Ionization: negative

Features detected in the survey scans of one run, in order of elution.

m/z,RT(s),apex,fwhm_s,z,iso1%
588.166,242,7.1e0,3,-,-
811.301,243,2.4e1,5,-,-
508.107,243,2.2e1,6,-,-
1256.392,243,1.6e1,3,-,-
468.011,244,2.0e1,4,-,-
537.181,244,9.1e0,5,-,-
879.333,244,4.8e1,7,-,-
146.942,244,9.7e0,7,-,-
507.165,245,2.4e1,3,-,-
206.975,245,1.2e1,13,-,-
519.174,245,4.7e1,4,-,-
747.261,245,2.3e1,6,-,-
501.168,245,1.4e1,3,-,-
713.233,245,7.1e0,3,-,-
929.329,246,5.1e0,4,-,-
747.245,246,2.2e1,3,-,-
102.952,246,1.9e1,6,-,-
115.922,246,1.0e1,7,-,-
103.920,247,7.2e0,4,-,-
534.174,248,3.7e1,3,-,-
482.074,248,1.9e1,5,-,-
485.047,248,7.1e0,5,-,-
325.096,249,4.4e1,3,-,-
572.599,249,3.6e1,4,-,-
682.136,249,1.7e1,4,-,-
573.584,249,1.5e1,4,-,-
546.135,249,4.7e1,3,-,-
696.616,249,2.6e1,3,-,-
1003.360,249,2.1e1,4,-,-
668.187,249,1.8e1,4,-,-
552.191,249,1.6e1,4,-,-
647.631,249,8.1e0,4,-,-
576.144,250,4.4e1,4,-,-
573.094,250,4.4e1,4,-,-
959.371,250,2.2e1,4,-,-
465.118,250,1.6e1,3,-,-
1299.402,250,1.5e1,4,-,-
633.275,250,1.1e1,3,-,-
680.128,250,9.1e0,5,-,-
1361.350,250,4.3e1,5,-,-
205.052,250,1.9e1,6,-,-
841.249,250,7.1e0,4,-,-
1297.358,251,4.8e1,4,1,72
102.947,251,1.5e1,4,-,-
455.100,251,6.1e0,7,-,-
173.871,251,8.1e0,3,-,-
477.065,252,4.0e1,4,-,-
513.208,252,3.5e1,4,-,-
663.179,252,2.4e1,4,-,-
323.041,252,2.2e1,3,-,-
1372.345,252,2.0e1,7,-,-
422.971,252,3.9e1,3,-,-
135.045,252,3.8e1,3,-,-
663.672,252,2.1e1,5,-,-
194.027,253,3.0e1,3,-,-
358.035,253,2.3e1,3,-,-
552.174,253,1.8e1,5,-,-
739.218,253,2.5e1,2,-,-
491.214,253,1.6e1,4,-,-
470.982,253,9.1e0,4,-,-
438.182,254,4.3e1,3,-,-
358.027,255,1.6e1,4,-,-
1187.289,256,4.2e1,3,-,-
662.215,256,3.7e1,6,-,-
701.072,256,1.1e1,7,-,-
725.198,256,2.5e1,3,-,-
208.043,256,1.6e1,2,-,-
700.075,256,1.3e1,4,-,-
738.085,256,8.1e0,5,-,-
1019.298,256,8.1e0,4,-,-
825.247,257,3.7e1,4,-,-
159.031,257,1.5e1,5,-,-
403.090,257,1.4e1,4,-,-
376.044,257,1.0e1,3,-,-
277.131,257,4.7e1,3,-,-
609.182,257,1.8e1,6,-,-
688.100,257,1.0e1,3,-,-
113.026,258,2.7e1,4,-,-
536.965,258,1.9e1,3,-,-
413.109,258,4.1e1,2,-,-
291.060,258,2.0e1,3,-,-
102.946,261,1.4e1,4,-,-
173.871,261,9.1e0,4,-,-
358.038,261,1.6e1,4,-,-
369.094,261,9.1e0,4,-,-
777.256,262,2.2e1,6,-,-
756.222,262,2.2e1,4,-,-
853.166,262,4.3e1,3,-,-
943.359,262,3.7e1,4,-,-
854.148,262,2.0e1,4,-,-
725.208,262,1.5e1,4,-,-
761.257,262,1.4e1,5,-,-
103.919,262,1.1e1,2,-,-
193.059,262,3.0e0,4,-,-
838.137,263,8.1e0,6,-,-
855.264,263,6.1e0,4,-,-
801.297,263,4.1e0,4,-,-
827.255,263,9.1e0,7,-,-
218.871,263,6.1e0,5,-,-
641.198,264,4.1e0,5,-,-
611.131,264,1.0e1,2,-,-
699.206,264,7.1e0,4,-,-
716.266,264,7.1e0,5,-,-
190.933,264,6.1e0,6,-,-
118.993,265,5.1e0,4,-,-
767.167,266,3.4e1,3,-,-
777.268,266,3.4e1,4,1,53
102.951,266,1.9e1,9,-,-
336.071,266,7.1e0,3,-,-
359.151,267,4.1e1,3,-,-
117.929,267,7.0e0,3,-,-
115.921,267,1.6e1,10,-,-
593.154,267,1.2e1,3,-,-
851.245,267,1.1e1,4,-,-
617.268,268,3.5e1,2,-,-
618.260,268,1.8e1,3,-,-
662.060,268,1.9e1,3,1,35
162.986,268,1.5e1,2,-,-
519.034,270,2.0e1,4,-,-
561.031,270,1.3e1,3,-,-
331.028,271,4.3e1,3,-,-
332.016,271,3.6e1,4,-,-
532.987,271,3.5e1,5,-,-
980.121,271,4.7e1,4,-,-
511.053,271,4.7e1,2,-,-
385.152,271,4.1e1,3,-,-
547.016,271,3.3e1,3,-,-
154.053,271,2.9e1,3,-,-
226.878,271,2.9e1,5,-,-
961.131,271,2.7e1,3,-,-
493.061,271,2.5e1,3,-,-
128.937,271,1.7e1,3,-,-
461.047,271,1.5e1,4,-,-
115.926,271,1.1e1,7,-,-
626.962,271,8.1e0,4,-,-
344.902,272,1.0e1,4,-,-
916.181,273,3.6e1,2,-,-
121.037,273,5.1e0,5,-,-
512.062,273,3.3e1,6,-,-
563.147,274,2.0e1,4,-,-
929.230,275,1.1e1,4,-,-
581.186,276,3.7e1,4,-,-
723.225,276,3.1e1,3,-,-
777.267,276,1.4e1,3,-,-
919.301,276,1.1e1,5,-,-
601.133,277,1.0e1,3,-,-
103.919,277,8.7e0,7,-,-
665.133,278,3.4e1,4,-,-
959.378,278,3.9e1,2,-,-
907.336,278,3.5e1,4,-,-
593.160,278,1.9e1,6,-,-
977.309,279,2.2e1,3,-,-
100.934,280,1.0e1,6,-,-
134.991,280,8.2e0,4,-,-
754.234,280,1.9e1,3,-,-
206.081,280,1.1e1,3,-,-
607.173,281,3.6e1,4,-,-
190.928,281,1.2e1,3,-,-
567.208,281,1.1e1,2,-,-
978.305,281,1.1e1,3,-,-
118.997,282,4.1e0,3,-,-
419.136,282,2.8e1,5,-,-
488.133,282,1.2e1,2,-,-
478.074,282,1.1e1,4,-,-
777.307,282,8.1e0,5,-,-
771.240,282,5.1e0,5,-,-
805.256,283,1.0e1,3,-,-
781.305,283,4.7e1,4,-,-
102.949,283,2.1e1,19,-,-
591.173,283,1.3e1,3,-,-
269.105,284,3.4e1,3,-,-
115.922,284,8.9e0,9,-,-
443.073,284,7.5e0,3,-,-
921.350,284,5.1e0,4,-,-
369.038,284,4.3e1,2,-,-
101.026,284,1.7e1,4,-,-
161.045,285,3.0e1,3,-,-
112.987,285,8.1e0,4,-,-
446.036,285,9.5e0,5,-,-
977.311,286,3.4e1,5,-,-
821.286,286,1.3e1,4,-,-
235.101,286,3.2e1,3,-,-
178.980,287,8.1e0,7,-,-
534.170,287,3.3e1,4,-,-
481.086,287,9.1e0,4,-,-
441.162,287,8.1e0,4,-,-
595.206,288,2.6e1,4,-,-
807.273,288,1.6e1,4,-,-
667.165,288,4.1e0,5,-,-
353.107,288,4.0e1,4,-,-
385.152,288,3.0e1,4,-,-
371.111,288,2.1e1,3,-,-
206.972,288,1.1e1,6,-,-
195.069,289,3.3e1,8,-,-
919.286,289,1.6e1,3,-,-
611.143,289,6.1e0,2,-,-
665.170,289,3.8e1,3,2,40
585.187,289,2.8e1,4,-,-
920.300,289,1.2e1,5,-,-
173.876,289,9.1e0,3,-,-
